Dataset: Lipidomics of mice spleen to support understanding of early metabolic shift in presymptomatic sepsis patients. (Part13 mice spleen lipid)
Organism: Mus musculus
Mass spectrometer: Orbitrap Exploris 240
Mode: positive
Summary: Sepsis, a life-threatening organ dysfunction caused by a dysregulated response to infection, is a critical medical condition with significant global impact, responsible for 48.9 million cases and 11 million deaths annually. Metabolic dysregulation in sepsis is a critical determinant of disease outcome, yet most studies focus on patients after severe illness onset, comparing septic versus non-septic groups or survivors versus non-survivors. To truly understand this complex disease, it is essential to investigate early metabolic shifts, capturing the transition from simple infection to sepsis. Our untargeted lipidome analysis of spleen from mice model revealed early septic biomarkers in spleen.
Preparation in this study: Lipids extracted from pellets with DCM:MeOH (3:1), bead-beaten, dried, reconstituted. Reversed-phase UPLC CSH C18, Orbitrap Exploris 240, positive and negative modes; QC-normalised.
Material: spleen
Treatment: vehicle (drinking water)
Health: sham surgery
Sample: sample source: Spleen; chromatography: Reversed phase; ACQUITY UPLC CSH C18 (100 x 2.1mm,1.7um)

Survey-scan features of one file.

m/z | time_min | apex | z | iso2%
816.301 | 10.41 | 2.4e5 | - | -
1132.201 | 10.41 | 1.9e5 | - | -
616.464 | 10.42 | 1.8e5 | - | -
840.217 | 10.43 | 1.2e6 | - | -
1106.170 | 10.43 | 6.2e5 | 1 | 46
926.255 | 10.43 | 5.9e5 | - | -
1161.232 | 10.43 | 5.0e5 | 1 | -
1164.230 | 10.43 | 2.8e5 | - | -
843.173 | 10.43 | 2.7e5 | - | -
496.421 | 10.43 | 2.1e5 | - | -
855.150 | 10.44 | 2.0e6 | 1 | 79
878.267 | 10.44 | 1.8e6 | - | -
890.282 | 10.44 | 9.0e5 | 1 | 63
839.173 | 10.44 | 6.4e5 | 1 | 65
880.263 | 10.44 | 5.9e5 | - | -
820.583 | 10.44 | 3.5e5 | - | -
834.323 | 10.44 | 3.5e5 | - | -
283.175 | 10.44 | 2.7e5 | - | -
570.457 | 10.44 | 2.4e5 | - | -
802.284 | 10.45 | 9.9e5 | 1 | -
860.236 | 10.45 | 7.4e5 | - | -
982.312 | 10.45 | 5.8e5 | 1 | 60
954.280 | 10.45 | 5.0e5 | - | -
956.281 | 10.45 | 3.3e5 | - | -
388.254 | 10.45 | 2.8e5 | - | -
214.918 | 10.45 | 2.8e5 | - | -
820.193 | 10.46 | 1.5e6 | 1 | 24
1104.170 | 10.46 | 6.7e5 | - | -
848.235 | 10.46 | 5.5e5 | 1 | -
357.067 | 10.46 | 1.8e5 | - | -
861.236 | 10.47 | 7.3e5 | - | -
508.582 | 10.47 | 6.8e5 | - | -
927.251 | 10.47 | 6.3e5 | 1 | -
842.647 | 10.47 | 5.4e5 | - | -
841.216 | 10.47 | 4.5e5 | - | -
1036.784 | 10.47 | 2.6e5 | - | -
610.624 | 10.47 | 2.3e5 | - | -
876.267 | 10.48 | 2.3e6 | - | -
877.268 | 10.48 | 2.1e6 | - | -
745.622 | 10.48 | 1.0e6 | 1 | -
879.266 | 10.48 | 9.4e5 | - | -
955.282 | 10.48 | 3.8e5 | - | -
744.260 | 10.48 | 3.6e5 | - | -
726.539 | 10.48 | 2.8e5 | - | -
430.090 | 10.48 | 2.5e5 | - | -
1019.217 | 10.49 | 2.1e6 | 1 | -
1039.314 | 10.49 | 1.4e6 | - | -
268.978 | 10.49 | 8.9e5 | - | -
852.507 | 10.49 | 8.1e5 | 1 | -
285.010 | 10.49 | 7.4e5 | - | -
1000.464 | 10.49 | 5.3e5 | - | -
761.239 | 10.49 | 5.0e5 | - | -
371.241 | 10.49 | 4.7e5 | - | -
787.529 | 10.49 | 3.5e5 | 2 | -
438.379 | 10.49 | 3.3e5 | - | -
1099.359 | 10.49 | 3.2e5 | - | -
999.427 | 10.51 | 1.9e6 | 1 | 54
963.252 | 10.51 | 1.5e6 | 1 | 80
299.062 | 10.51 | 1.3e6 | 1 | -
812.518 | 10.51 | 9.1e5 | 1 | -
841.643 | 10.51 | 9.1e5 | - | -
874.487 | 10.51 | 8.6e5 | - | -
792.543 | 10.51 | 6.5e5 | - | -
760.237 | 10.51 | 6.3e5 | - | -
668.618 | 10.51 | 6.0e5 | - | -
1007.287 | 10.51 | 5.7e5 | - | -
225.043 | 10.51 | 4.7e5 | - | -
250.075 | 10.51 | 4.2e5 | - | -
1024.306 | 10.51 | 3.9e5 | - | -
613.481 | 10.51 | 3.6e5 | - | -
936.460 | 10.51 | 3.3e5 | - | -
249.819 | 10.51 | 2.8e5 | - | -
227.450 | 10.51 | 2.5e5 | - | -
355.070 | 10.52 | 1.4e6 | - | -
1025.299 | 10.52 | 1.4e6 | - | -
1012.304 | 10.52 | 8.2e5 | 1 | 68
281.051 | 10.52 | 4.6e5 | - | -
250.325 | 10.52 | 3.1e5 | - | -
1044.333 | 10.53 | 1.3e6 | 1 | -
806.503 | 10.53 | 7.9e5 | 1 | -
848.507 | 10.53 | 6.2e5 | 1 | -
983.266 | 10.53 | 5.2e5 | - | -
1015.305 | 10.53 | 5.1e5 | - | -
308.026 | 10.53 | 5.1e5 | - | -
445.120 | 10.53 | 4.9e5 | - | -
249.576 | 10.53 | 4.7e5 | - | -
725.536 | 10.53 | 4.6e5 | - | -
629.455 | 10.53 | 4.3e5 | - | -
249.826 | 10.53 | 4.1e5 | - | -
249.568 | 10.53 | 3.6e5 | - | -
1061.348 | 10.53 | 3.1e5 | - | -
998.425 | 10.54 | 2.0e6 | - | -
791.539 | 10.54 | 1.7e6 | - | -
359.028 | 10.54 | 1.5e6 | 1 | 15
429.089 | 10.54 | 7.3e5 | - | -
250.068 | 10.54 | 3.4e5 | - | -
627.534 | 10.54 | 3.0e5 | - | -
772.566 | 10.55 | 3.2e5 | - | -
468.389 | 10.55 | 3.2e5 | - | -
778.589 | 10.56 | 7.0e5 | - | -
